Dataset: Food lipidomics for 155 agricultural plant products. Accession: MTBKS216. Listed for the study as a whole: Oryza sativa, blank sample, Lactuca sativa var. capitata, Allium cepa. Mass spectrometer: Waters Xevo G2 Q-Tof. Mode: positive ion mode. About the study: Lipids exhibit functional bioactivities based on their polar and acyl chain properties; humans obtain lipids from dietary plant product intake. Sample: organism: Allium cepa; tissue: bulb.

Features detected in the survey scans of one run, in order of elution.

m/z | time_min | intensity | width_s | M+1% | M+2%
118.088 | 3.27 | 4.9e2 | 3 | - | -
171.149 | 3.27 | 3.7e2 | 3 | - | -
586.414 | 3.28 | 7.2e2 | 4 | - | -
420.344 | 3.28 | 2.9e2 | 2 | - | -
538.388 | 3.29 | 3.8e2 | 4 | - | -
118.084 | 3.29 | 3.3e2 | 2 | - | -
423.353 | 3.30 | 4.7e2 | 3 | - | -
423.376 | 3.30 | 3.4e2 | 3 | - | -
756.547 | 3.30 | 3.3e2 | 4 | - | -
566.378 | 3.31 | 3.5e2 | 3 | - | -
413.265 | 3.32 | 3.8e2 | 3 | - | -
775.566 | 3.32 | 3.3e2 | 8 | - | -
676.671 | 3.33 | 7.8e2 | 3 | - | -
420.341 | 3.36 | 7.7e2 | 4 | - | -
738.506 | 3.36 | 3.0e2 | 5 | - | -
712.503 | 3.38 | 3.3e2 | 8 | - | -
129.108 | 3.38 | 3.1e2 | 5 | - | -
171.143 | 3.38 | 2.9e2 | 6 | - | -
772.542 | 3.40 | 8.9e2 | 6 | - | -
799.580 | 3.40 | 8.5e2 | 5 | - | -
714.501 | 3.40 | 5.6e2 | 5 | 57 | -
190.960 | 3.40 | 5.1e2 | 7 | - | -
1178.875 | 3.40 | 3.8e2 | 4 | - | -
615.406 | 3.41 | 8.3e2 | 6 | - | -
688.495 | 3.41 | 8.2e2 | 10 | - | -
690.506 | 3.41 | 6.0e2 | 8 | - | -
616.398 | 3.41 | 3.0e2 | 5 | - | -
688.483 | 3.43 | 1.0e3 | 6 | 23 | -
1089.958 | 3.44 | 4.2e2 | 2 | - | -
601.442 | 3.44 | 4.7e2 | 3 | - | -
188.958 | 3.45 | 9.5e2 | 35 | - | -
1056.658 | 3.45 | 5.7e2 | 3 | - | -
686.524 | 3.45 | 5.1e2 | 2 | - | -
668.509 | 3.45 | 4.0e2 | 2 | - | -
1089.610 | 3.45 | 3.1e2 | 3 | - | -
339.348 | 3.45 | 7.8e2 | 2 | - | -
279.161 | 3.45 | 7.6e2 | 2 | - | -
800.578 | 3.45 | 3.5e2 | 3 | - | -
171.152 | 3.46 | 3.3e2 | 2 | - | -
775.577 | 3.46 | 3.2e2 | 2 | - | -
712.492 | 3.46 | 3.0e2 | 5 | - | -
1057.667 | 3.46 | 5.9e2 | 2 | - | -
129.104 | 3.46 | 3.4e2 | 5 | - | -
150.028 | 3.46 | 3.2e2 | 2 | - | -
337.276 | 3.46 | 8.1e2 | 2 | - | -
722.513 | 3.46 | 6.2e2 | 3 | - | -
129.100 | 3.46 | 4.2e2 | 2 | - | -
568.428 | 3.47 | 5.7e2 | 4 | - | -
399.349 | 3.47 | 4.8e2 | 3 | - | -
207.167 | 3.47 | 4.4e2 | 1 | - | -
688.491 | 3.47 | 7.1e2 | 3 | - | -
337.280 | 3.47 | 5.0e2 | 2 | - | -
386.283 | 3.47 | 2.9e2 | 3 | - | -
723.517 | 3.48 | 3.2e2 | 5 | - | -
339.341 | 3.48 | 1.0e3 | 2 | - | -
407.366 | 3.48 | 6.3e2 | 3 | - | -
762.502 | 3.48 | 4.8e2 | 4 | - | -
420.325 | 3.49 | 7.7e2 | 4 | - | -
306.280 | 3.49 | 7.5e2 | 6 | - | -
279.157 | 3.49 | 4.8e2 | 3 | - | -
207.162 | 3.49 | 3.9e2 | 2 | - | -
956.607 | 3.49 | 9.6e2 | 1 | - | -
742.522 | 3.49 | 7.6e2 | 5 | - | -
799.566 | 3.49 | 6.3e2 | 2 | - | -
710.478 | 3.50 | 4.0e2 | 1 | - | -
170.130 | 3.50 | 6.6e2 | 6 | - | -
557.486 | 3.50 | 4.6e2 | 3 | - | -
190.964 | 3.51 | 6.6e2 | 2 | - | -
642.529 | 3.51 | 3.0e2 | 3 | - | -
775.528 | 3.51 | 2.8e2 | 3 | - | -
975.546 | 3.51 | 6.6e2 | 3 | 61 | -
775.571 | 3.51 | 5.9e2 | 5 | - | -
209.082 | 3.51 | 3.7e2 | 4 | - | -
1045.470 | 3.51 | 2.8e2 | 2 | - | -
957.630 | 3.52 | 5.4e2 | 3 | - | -
722.523 | 3.52 | 5.2e2 | 2 | - | -
720.542 | 3.52 | 3.2e2 | 3 | - | -
1043.481 | 3.52 | 2.8e2 | 2 | - | -
774.541 | 3.53 | 7.1e2 | 3 | - | -
566.377 | 3.53 | 3.3e2 | 2 | - | -
712.523 | 3.54 | 8.4e2 | 2 | - | -
775.554 | 3.54 | 5.9e2 | 4 | - | -
830.554 | 3.54 | 3.6e2 | 2 | - | -
848.419 | 3.54 | 3.3e2 | 3 | - | -
712.565 | 3.54 | 2.9e2 | 2 | - | -
574.490 | 3.54 | 6.9e2 | 4 | - | -
170.121 | 3.54 | 5.7e2 | 2 | - | -
835.536 | 3.54 | 3.4e2 | 3 | - | -
894.617 | 3.54 | 4.6e2 | 2 | - | -
852.543 | 3.54 | 3.6e2 | 3 | - | -
861.558 | 3.55 | 6.0e2 | 4 | 36 | -
798.544 | 3.55 | 3.6e2 | 2 | - | -
689.543 | 3.55 | 5.2e2 | 2 | - | -
694.499 | 3.55 | 4.5e2 | 1 | - | -
420.323 | 3.55 | 4.5e2 | 1 | - | -
941.407 | 3.55 | 2.9e2 | 2 | - | -
856.498 | 3.55 | 2.8e2 | 2 | - | -
717.536 | 3.56 | 8.4e2 | 3 | - | -
170.130 | 3.56 | 7.3e2 | 5 | - | -
861.540 | 3.56 | 6.5e2 | 4 | - | -
882.529 | 3.56 | 3.0e2 | 4 | - | -
778.545 | 3.56 | 1.1e3 | 1 | - | -
744.562 | 3.56 | 4.3e2 | 1 | - | -
710.502 | 3.56 | 4.1e2 | 1 | - | -
830.539 | 3.56 | 3.2e2 | 2 | - | -
566.400 | 3.56 | 2.8e2 | 3 | - | -
881.511 | 3.57 | 8.8e2 | 3 | - | -
822.532 | 3.57 | 4.0e2 | 1 | - | -
536.457 | 3.57 | 3.0e2 | 3 | - | -
800.579 | 3.58 | 4.4e2 | 2 | - | -
688.537 | 3.58 | 9.5e2 | 2 | - | -
130.053 | 3.58 | 4.9e2 | 3 | - | -
700.459 | 3.58 | 3.0e2 | 2 | - | -
711.489 | 3.58 | 2.8e2 | 2 | - | -
190.960 | 3.58 | 7.4e2 | 2 | - | -
190.956 | 3.59 | 8.6e2 | 3 | - | -
860.548 | 3.59 | 8.0e2 | 1 | - | -
339.353 | 3.59 | 6.0e2 | 2 | - | -
833.517 | 3.59 | 4.7e2 | 3 | - | -
538.485 | 3.59 | 3.2e2 | 3 | - | -
780.557 | 3.59 | 4.5e2 | 5 | - | -
710.476 | 3.59 | 4.3e2 | 3 | - | -
171.153 | 3.60 | 3.8e2 | 2 | - | -
640.498 | 3.60 | 3.0e2 | 1 | - | -
723.528 | 3.60 | 4.4e2 | 3 | - | -
758.567 | 3.60 | 4.4e2 | 2 | - | -
118.087 | 3.61 | 5.5e2 | 1 | - | -
392.291 | 3.61 | 9.0e2 | 17 | - | -
702.540 | 3.61 | 7.6e2 | 2 | - | -
732.574 | 3.61 | 4.7e2 | 1 | - | -
199.171 | 3.61 | 2.8e2 | 3 | - | -
758.533 | 3.61 | 2.8e2 | 2 | - | -
744.561 | 3.62 | 7.7e2 | 1 | - | -
738.484 | 3.62 | 3.9e2 | 3 | - | -
864.560 | 3.62 | 1.0e3 | 2 | 41 | -
774.563 | 3.62 | 6.3e2 | 9 | - | -
798.563 | 3.62 | 5.6e2 | 2 | - | -
746.513 | 3.62 | 5.1e2 | 2 | - | -
129.104 | 3.62 | 3.6e2 | 9 | - | -
207.158 | 3.62 | 3.2e2 | 6 | - | -
738.514 | 3.62 | 2.9e2 | 6 | - | -
170.135 | 3.63 | 9.0e2 | 3 | - | -
419.308 | 3.63 | 6.7e2 | 4 | - | -
698.506 | 3.63 | 5.9e2 | 2 | 39 | -
566.425 | 3.63 | 5.5e2 | 2 | - | -
865.543 | 3.63 | 3.8e2 | 2 | - | -
764.522 | 3.65 | 8.0e2 | 4 | - | -
728.526 | 3.65 | 7.0e2 | 2 | - | -
770.530 | 3.65 | 5.1e2 | 5 | - | -
751.520 | 3.65 | 4.1e2 | 10 | - | -
727.517 | 3.66 | 5.9e2 | 5 | - | -
724.516 | 3.66 | 5.7e2 | 9 | - | -
167.034 | 3.66 | 4.8e2 | 26 | - | -
789.587 | 3.66 | 4.0e2 | 15 | - | -
419.317 | 3.66 | 3.5e2 | 16 | - | -
1488.122 | 3.66 | 2.9e2 | 6 | - | -
600.513 | 3.67 | 1.0e3 | 7 | - | -
816.577 | 3.67 | 3.7e2 | 6 | - | -
422.366 | 3.67 | 2.8e2 | 6 | - | -
838.540 | 3.71 | 8.9e2 | 5 | - | -
149.022 | 3.71 | 8.5e2 | 21 | - | -
799.553 | 3.71 | 6.7e2 | 10 | - | -
309.297 | 3.71 | 5.1e2 | 16 | - | -
799.590 | 3.71 | 3.0e2 | 17 | - | -
608.468 | 3.74 | 7.9e2 | 10 | - | -
776.548 | 3.74 | 7.2e2 | 9 | - | -
853.416 | 3.78 | 8.9e2 | 9 | - | -
798.554 | 3.78 | 6.0e2 | 12 | - | -
755.548 | 3.78 | 5.2e2 | 9 | - | -
784.585 | 3.81 | 8.4e2 | 11 | - | -
190.955 | 3.81 | 6.2e2 | 8 | - | -
1493.066 | 3.84 | 9.4e2 | 7 | - | -
170.125 | 3.84 | 5.2e2 | 17 | - | -
591.490 | 3.84 | 4.6e2 | 10 | - | -
573.497 | 3.84 | 4.2e2 | 12 | - | -
802.592 | 3.84 | 3.6e2 | 14 | - | -
1456.056 | 3.86 | 6.3e2 | 10 | - | -
689.503 | 3.86 | 5.1e2 | 12 | - | -
1467.014 | 3.86 | 2.9e2 | 15 | - | -
170.132 | 3.89 | 4.4e2 | 19 | - | -
838.561 | 3.91 | 8.3e2 | 9 | - | -
1494.074 | 3.94 | 7.8e2 | 9 | - | -
761.507 | 3.94 | 3.1e2 | 19 | - | -
788.531 | 3.96 | 7.2e2 | 11 | - | -
782.239 | 4.00 | 7.6e2 | 10 | - | -
787.596 | 4.00 | 5.9e2 | 10 | - | -
1454.052 | 4.00 | 3.6e2 | 15 | - | -
791.553 | 4.00 | 2.9e2 | 13 | - | -
782.341 | 4.03 | 1.1e3 | 14 | - | -
1483.040 | 4.03 | 1.0e3 | 11 | - | -
782.788 | 4.03 | 8.2e2 | 12 | - | -
1472.069 | 4.03 | 8.1e2 | 8 | - | -
691.501 | 4.06 | 6.9e2 | 14 | - | -
1457.039 | 4.06 | 4.0e2 | 19 | - | -
758.331 | 4.16 | 1.0e3 | 13 | - | -
759.785 | 4.16 | 8.1e2 | 8 | - | -
760.453 | 4.20 | 9.0e2 | 14 | - | -
1545.173 | 4.24 | 7.8e2 | 9 | - | -
190.957 | 4.27 | 8.5e2 | 33 | - | -
577.520 | 4.29 | 1.1e3 | 13 | 36 | -
